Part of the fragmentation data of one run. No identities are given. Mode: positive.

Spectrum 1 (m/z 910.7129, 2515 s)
Mass	Relative
650.614	100
649.627	66
765.594	63
648.609	42
693.315	37
283.129	34
893.676	30
284.987	27
892.567	24
628.563	23
356.124	20
431.253	19
284.027	15
475.147	14
575.552	14
874.404	13
851.694	13
850.601	12
355.199	11
654.530	11
875.921	10
736.460	10

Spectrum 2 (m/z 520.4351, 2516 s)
Mass	Relative
503.385	100
502.521	90
475.447	87
457.385	63
447.431	26
419.252	25
504.117	25
390.353	20
462.535	17
511.872	17
123.086	16
429.068	15
485.407	15
153.137	12
308.272	12
423.507	11
127.138	11
433.699	11
430.147	11
474.808	11
233.059	10
276.202	10

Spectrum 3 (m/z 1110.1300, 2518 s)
Mass	Relative
739.630	100
1074.638	99
1091.921	86
938.703	74
1092.589	69
386.173	65
461.451	61
1066.287	52
652.872	52
538.722	51
905.535	51
583.607	49
1033.583	48
603.550	47
347.253	47
1079.769	43
656.621	42
992.503	41
821.630	41
926.622	41
762.694	40
714.216	38

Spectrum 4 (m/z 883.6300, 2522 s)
Mass	Relative
623.529	100
282.941	42
601.556	22
622.562	15
865.627	8
665.393	7
283.941	6
823.693	6
698.469	5
446.196	5
621.529	5
624.451	4
284.995	4
842.464	4
825.589	3
847.491	3
578.581	3
625.628	3
641.735	3
265.033	2
820.724	2
269.206	2

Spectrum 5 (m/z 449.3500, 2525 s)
Mass	Relative
141.055	100
290.137	87
142.080	82
309.150	76
291.109	75
308.153	53
289.135	31
85.071	30
99.070	27
86.100	19
143.088	17
100.070	15
307.149	13
313.335	12
431.343	11
148.958	7
404.310	5
149.995	4
287.805	4
393.162	3
432.209	3
430.348	3

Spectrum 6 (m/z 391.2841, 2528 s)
Mass	Relative
148.946	100
279.097	98
113.067	37
261.082	21
166.934	21
373.254	7
391.283	3
345.994	3

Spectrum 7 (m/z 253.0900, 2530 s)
Mass	Relative
235.142	100
195.035	71
210.994	70
217.242	22
193.078	17
197.189	9
169.002	6
151.127	6
109.116	4
133.147	4
195.764	4
125.125	4
135.096	3
236.091	3
225.202	3
179.130	3
189.110	3
141.087	2
161.185	2
167.092	2
182.991	2
155.121	2

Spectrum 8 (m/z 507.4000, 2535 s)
Mass	Relative
462.319	100
489.403	90
155.164	24
448.401	22
490.408	20
461.335	16
444.329	14
447.345	13
471.429	12
225.034	10
308.229	10
303.197	9
449.345	8
420.272	8
253.040	8
419.227	8
463.273	8
404.366	8
491.208	7
156.108	7
446.720	6
377.166	6

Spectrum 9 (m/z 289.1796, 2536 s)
Mass	Relative
271.266	100
229.106	26
272.276	20
244.129	16
191.157	11
161.049	10
114.028	9
247.212	9
187.109	8
243.200	6
147.100	6
193.164	6
226.256	6
189.074	6
141.127	5
165.193	5
134.095	5
225.114	5
171.078	5
233.194	4
230.147	4
107.036	4

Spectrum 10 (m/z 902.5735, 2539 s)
Mass	Relative
817.540	100
286.997	83
456.324	52
469.483	39
470.408	34
455.362	32
884.709	27
642.678	24
800.616	21
866.693	17
857.520	16
842.465	15
885.582	15
647.292	13
839.506	11
815.739	11
614.696	10
673.225	8
630.504	8
844.666	8
820.810	8
686.667	7

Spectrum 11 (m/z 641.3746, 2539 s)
Mass	Relative
194.955	100
623.475	9
456.393	4
596.464	3
577.751	3
578.626	3
469.497	2

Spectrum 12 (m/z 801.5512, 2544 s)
Mass	Relative
219.085	100
784.533	36
783.884	12
728.459	8
203.094	6
219.748	6
560.192	4
616.294	2
672.467	2

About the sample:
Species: Mus musculus
MS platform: LTQ Orbitrap Velos
Study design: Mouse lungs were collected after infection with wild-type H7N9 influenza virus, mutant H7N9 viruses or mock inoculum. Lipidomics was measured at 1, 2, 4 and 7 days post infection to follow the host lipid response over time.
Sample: method: lipidomics LC-MS/MS positive mode, LTQ Orbitrap Velos; time: 4 days; material: lung
Data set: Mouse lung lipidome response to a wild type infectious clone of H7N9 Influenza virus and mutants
